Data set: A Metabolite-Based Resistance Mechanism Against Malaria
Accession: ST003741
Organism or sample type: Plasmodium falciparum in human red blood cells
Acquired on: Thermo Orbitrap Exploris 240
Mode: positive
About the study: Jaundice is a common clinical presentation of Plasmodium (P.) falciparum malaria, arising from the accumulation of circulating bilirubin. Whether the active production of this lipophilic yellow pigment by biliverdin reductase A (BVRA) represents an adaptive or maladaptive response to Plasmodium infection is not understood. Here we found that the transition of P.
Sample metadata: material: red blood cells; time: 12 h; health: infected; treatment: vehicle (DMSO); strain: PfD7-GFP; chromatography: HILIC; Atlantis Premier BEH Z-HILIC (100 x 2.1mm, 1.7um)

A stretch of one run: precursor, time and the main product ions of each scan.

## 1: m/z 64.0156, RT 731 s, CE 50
47.587 88
58.517 100
59.111 91

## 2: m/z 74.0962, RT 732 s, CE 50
46.065 12
74.096 100

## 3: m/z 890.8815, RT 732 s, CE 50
747.578 92
780.609 100

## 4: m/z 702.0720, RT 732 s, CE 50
97.029 71
136.062 74
250.092 65
304.354 38
465.988 100

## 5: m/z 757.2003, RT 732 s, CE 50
84.081 75
110.071 100
202.883 36
317.960 39

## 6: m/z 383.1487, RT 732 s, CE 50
85.960 66
127.033 86
131.923 71
154.061 100
230.792 70
280.085 86

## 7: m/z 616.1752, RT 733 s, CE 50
68.922 13
84.944 11
90.873 12
497.141 39
498.148 71
549.605 14
557.164 73
616.175 100

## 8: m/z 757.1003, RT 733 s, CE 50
84.081 48
86.096 34
110.072 100
120.081 34
191.076 33
610.692 36
640.673 38

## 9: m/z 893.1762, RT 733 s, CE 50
102.964 18
110.071 100
111.004 18
129.102 31

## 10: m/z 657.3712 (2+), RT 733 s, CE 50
229.885 97
322.373 100
342.669 86

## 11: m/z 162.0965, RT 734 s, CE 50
86.066 3
87.074 12
98.062 8
100.077 8
115.088 100
162.097 12

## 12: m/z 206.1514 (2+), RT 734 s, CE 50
51.813 7
53.190 7
58.065 35
60.081 8
70.065 19
79.232 7
84.081 39
206.152 100
241.154 9
274.164 7

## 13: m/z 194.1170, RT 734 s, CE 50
58.065 27
107.049 28
135.044 100
194.117 53

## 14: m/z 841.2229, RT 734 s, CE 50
460.066 100
572.525 90
584.191 93

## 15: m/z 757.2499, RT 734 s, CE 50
84.080 42
86.096 36
94.109 33
110.071 100
212.170 30

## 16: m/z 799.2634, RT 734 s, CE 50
84.081 70
86.096 66
101.965 49
110.071 100
123.846 48
180.882 51
564.922 51

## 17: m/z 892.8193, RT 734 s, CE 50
110.071 100
241.010 28
408.374 32
427.156 30
570.437 34

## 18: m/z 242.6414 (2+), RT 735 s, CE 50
58.065 81
67.054 23
84.081 100
88.039 68
153.613 30
195.150 18
240.171 47
242.641 29
306.216 38
351.239 21

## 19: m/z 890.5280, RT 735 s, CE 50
456.416 85
887.338 100

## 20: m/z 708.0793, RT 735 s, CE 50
87.570 83
222.914 100
314.450 71
565.451 78

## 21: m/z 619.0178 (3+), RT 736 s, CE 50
185.164 95
224.824 82
398.515 83
532.383 98
873.121 100

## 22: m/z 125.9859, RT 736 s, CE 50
54.035 37
67.932 43
108.044 100
108.114 41

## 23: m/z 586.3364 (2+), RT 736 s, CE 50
129.102 100
141.406 88
155.303 77
185.165 98
299.779 74
385.895 83

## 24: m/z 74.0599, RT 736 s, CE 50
46.065 100
74.060 11

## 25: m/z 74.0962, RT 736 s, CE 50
46.065 12
74.096 100

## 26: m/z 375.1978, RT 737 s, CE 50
70.065 74
109.963 50
244.298 51
375.198 100

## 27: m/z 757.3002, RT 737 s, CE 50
84.081 100
86.096 56
110.071 76
129.101 84

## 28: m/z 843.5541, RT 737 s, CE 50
104.484 32
110.071 100
120.081 24
226.330 27
614.832 29

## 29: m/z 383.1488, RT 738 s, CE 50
61.947 37
108.056 82
127.032 100
240.914 42
280.086 100
336.360 37

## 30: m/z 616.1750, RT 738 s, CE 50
127.895 6
483.128 9
497.141 42
498.149 68
557.162 64
616.178 100

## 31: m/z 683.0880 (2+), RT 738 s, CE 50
188.154 71
222.358 71
222.975 76
309.488 100
355.587 72
357.080 68
370.647 61
1222.414 87

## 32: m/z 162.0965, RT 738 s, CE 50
86.066 3
87.074 12
98.061 8
100.077 8
115.088 100
162.096 14

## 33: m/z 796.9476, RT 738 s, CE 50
410.149 91
439.753 91
617.343 100
699.806 97

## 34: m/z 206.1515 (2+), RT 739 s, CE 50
58.065 42
60.081 19
70.065 21
84.081 51
133.692 11
195.652 10
206.152 100
209.567 11
280.943 10

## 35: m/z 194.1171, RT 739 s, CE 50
58.065 24
107.050 24
135.044 100
194.117 44

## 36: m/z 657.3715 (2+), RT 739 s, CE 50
185.165 74
201.393 81
228.431 100
254.590 81
266.785 77
278.879 79
647.425 85
705.364 77
1283.814 98

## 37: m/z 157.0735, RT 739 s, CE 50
53.905 2
83.061 4
84.064 6
94.048 5
96.064 6
110.071 21
111.075 100

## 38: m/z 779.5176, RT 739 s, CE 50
744.245 100

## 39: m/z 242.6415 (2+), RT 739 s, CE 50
58.065 67
67.054 21
84.081 100
88.039 67
134.044 27
153.612 22
240.171 55
242.641 32
306.218 36
351.238 21

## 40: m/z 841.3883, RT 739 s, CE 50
457.591 94
677.732 100
709.953 94

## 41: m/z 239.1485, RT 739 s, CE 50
70.065 49
84.081 29
88.076 68
89.060 94
112.100 29
131.118 100
152.038 36

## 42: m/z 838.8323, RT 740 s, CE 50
130.838 85
139.570 68
193.742 66
228.434 100
259.576 66
690.029 72

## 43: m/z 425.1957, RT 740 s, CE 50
95.860 38
154.844 41
278.142 100
319.290 39
382.460 39

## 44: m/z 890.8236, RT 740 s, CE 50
510.576 100
543.699 99

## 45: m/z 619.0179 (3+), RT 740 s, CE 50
266.925 86
268.345 99
902.600 100
1341.721 95

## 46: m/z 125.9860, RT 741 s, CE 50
41.015 37
108.045 100

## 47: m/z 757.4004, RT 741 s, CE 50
86.096 65
103.980 34
110.072 100
314.189 37
331.699 43

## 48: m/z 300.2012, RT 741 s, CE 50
56.230 100
57.578 95
129.982 78
184.029 95

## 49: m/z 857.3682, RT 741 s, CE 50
102.979 91
116.964 100
152.194 89
211.044 92
277.907 94
285.321 89

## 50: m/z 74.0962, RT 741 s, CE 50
46.065 10
74.096 100

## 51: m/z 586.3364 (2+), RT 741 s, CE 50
129.102 81
130.087 33
141.103 44
185.165 100
222.917 43
257.343 30
263.039 31
419.919 25
480.258 34
959.526 31

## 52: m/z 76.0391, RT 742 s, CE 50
51.574 100

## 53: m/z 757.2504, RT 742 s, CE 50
84.081 76
86.096 70
110.071 100
129.102 59
161.949 49
198.912 48
303.842 47

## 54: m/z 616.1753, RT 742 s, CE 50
277.698 11
438.254 11
482.120 15
497.141 54
498.151 78
557.163 77
616.173 100

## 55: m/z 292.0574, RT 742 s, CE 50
58.054 50
80.049 100
144.872 53
145.848 49

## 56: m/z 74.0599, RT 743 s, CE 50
46.065 100
74.060 6

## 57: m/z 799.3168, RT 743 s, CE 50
84.081 34
86.097 59
110.072 100
139.838 29
168.130 27
185.914 26

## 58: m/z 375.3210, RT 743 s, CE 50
50.795 100
90.480 69
106.452 66
110.315 75
142.741 75
158.645 76
173.241 79
183.739 81
203.151 84
232.391 90

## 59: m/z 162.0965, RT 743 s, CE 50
60.081 6
86.066 6
87.074 10
98.061 8
100.077 7
115.088 100
162.097 19

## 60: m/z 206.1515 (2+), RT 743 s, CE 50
55.736 9
58.065 38
60.081 12
65.030 11
67.373 8
70.065 19
84.081 40
193.141 9
206.152 100
241.157 16

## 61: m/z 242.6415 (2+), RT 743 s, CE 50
58.065 61
74.024 17
84.081 100
85.084 20
88.039 62
154.115 16
185.631 15
240.172 23
307.221 29
352.243 14

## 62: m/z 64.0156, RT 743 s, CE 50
42.849 97
44.976 90
45.578 90
46.976 95
47.801 96
49.352 100
50.542 91
54.341 91
60.139 90
62.044 99

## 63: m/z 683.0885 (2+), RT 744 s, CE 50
156.911 82
543.574 95
971.922 100

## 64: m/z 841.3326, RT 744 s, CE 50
540.989 55
603.328 56
767.447 100

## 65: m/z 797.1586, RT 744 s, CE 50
414.361 91
437.239 86
455.988 80
498.527 88
567.548 84
603.622 100
619.402 79
655.343 100
665.199 92
710.728 81

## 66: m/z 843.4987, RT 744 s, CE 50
110.072 100
120.081 49
129.102 46
660.377 29

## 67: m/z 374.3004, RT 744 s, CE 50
62.992 100
66.893 84
95.001 77
107.135 88
139.069 91
168.825 83

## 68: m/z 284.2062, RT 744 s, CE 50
63.549 90
78.134 88
106.518 100
189.316 81
214.998 92
227.535 100

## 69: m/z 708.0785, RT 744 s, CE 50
124.937 83
195.833 60
222.915 100
450.225 69
575.118 65

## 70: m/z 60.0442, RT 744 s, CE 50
42.034 3
43.018 40
53.898 1
60.044 100

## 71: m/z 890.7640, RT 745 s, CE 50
723.417 100

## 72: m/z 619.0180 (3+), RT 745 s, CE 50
165.417 81
400.272 96
407.050 95
1191.874 83
1392.118 100
1458.251 99

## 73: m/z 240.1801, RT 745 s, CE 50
76.110 100
131.200 99

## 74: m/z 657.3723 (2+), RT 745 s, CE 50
142.820 73
276.753 82
518.495 85
593.698 73
594.322 75
596.547 100
650.845 78
1189.927 76
1251.881 73
1297.097 75

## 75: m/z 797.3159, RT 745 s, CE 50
401.961 86
437.678 89
463.646 89
495.898 96
513.788 90
537.092 96
583.654 89
662.281 100
691.082 98
763.918 85

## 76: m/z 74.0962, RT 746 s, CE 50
46.065 10
74.096 100

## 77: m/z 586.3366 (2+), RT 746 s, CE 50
129.102 99
185.165 100
213.160 45
263.732 29
301.940 29
413.824 32
436.745 62
480.262 41
872.487 45
959.511 56

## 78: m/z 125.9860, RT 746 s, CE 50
40.885 32
42.480 30
55.326 34
56.793 44
60.754 38
63.662 36
88.005 35
94.257 38
108.044 100

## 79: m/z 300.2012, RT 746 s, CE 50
59.193 97
59.528 98
99.547 88
118.268 100
163.329 94

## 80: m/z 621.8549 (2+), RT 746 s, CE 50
370.743 88
452.351 100

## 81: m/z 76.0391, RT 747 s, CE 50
40.967 82
42.026 85
43.985 83
45.305 100
46.439 80
52.088 86
57.047 84
64.856 84
70.060 81
71.531 88

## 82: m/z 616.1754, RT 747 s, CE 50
83.977 12
483.121 14
497.146 53
498.148 86
557.164 81
616.173 100

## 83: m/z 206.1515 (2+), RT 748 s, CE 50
52.538 10
54.775 11
58.065 38
70.065 17
84.081 26
97.555 10
163.714 11
167.764 11
206.152 100

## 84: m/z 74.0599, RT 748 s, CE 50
46.065 100
74.060 9

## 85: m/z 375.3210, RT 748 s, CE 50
57.447 100
216.609 77

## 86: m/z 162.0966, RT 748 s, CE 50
85.244 31
104.082 30
115.088 100
123.210 26
124.754 31
152.110 27

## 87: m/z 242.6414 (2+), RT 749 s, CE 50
58.065 72
84.081 100
88.039 80
134.045 30
153.612 30
185.128 28
240.171 65
242.642 33
306.218 43
351.239 21

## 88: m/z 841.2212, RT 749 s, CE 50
453.985 69
540.472 68
556.257 69
654.356 100

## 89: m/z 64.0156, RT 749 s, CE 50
55.639 82
58.431 81
60.726 100

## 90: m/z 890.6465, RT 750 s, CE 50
553.311 67
574.538 50
654.364 100
675.347 66
835.420 62

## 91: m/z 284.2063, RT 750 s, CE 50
163.305 83
165.310 91
178.194 79
182.907 100
183.835 81
192.705 92
243.578 95

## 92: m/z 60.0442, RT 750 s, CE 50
42.034 1
43.018 33
60.044 100

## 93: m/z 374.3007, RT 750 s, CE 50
63.703 83
63.838 71
73.746 81
94.250 70
144.238 78
152.805 100
199.329 77
248.312 74

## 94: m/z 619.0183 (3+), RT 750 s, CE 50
150.290 73
559.372 71
838.174 83
1094.985 78
1258.230 84
1281.160 85
1829.487 100

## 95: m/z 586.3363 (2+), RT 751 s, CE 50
128.734 67
129.102 98
140.840 66
169.026 74
171.977 69
176.841 60
185.166 100
229.151 59
281.298 60
480.263 69

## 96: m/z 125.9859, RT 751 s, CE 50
40.916 45
41.006 56
84.960 72
102.923 50
108.045 100

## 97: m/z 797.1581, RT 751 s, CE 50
420.744 100

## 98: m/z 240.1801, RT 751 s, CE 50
59.731 92
68.269 79
70.301 81
78.478 83
78.518 83
94.619 100
104.371 86
199.042 83

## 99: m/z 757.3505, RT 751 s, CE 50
84.081 97
110.071 100
168.835 37
168.886 36
210.248 40
211.964 40
242.788 39
308.838 39
353.979 40

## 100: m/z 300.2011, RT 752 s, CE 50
50.032 81
75.701 85
84.463 82
89.059 75
110.531 100
229.630 84
241.964 87
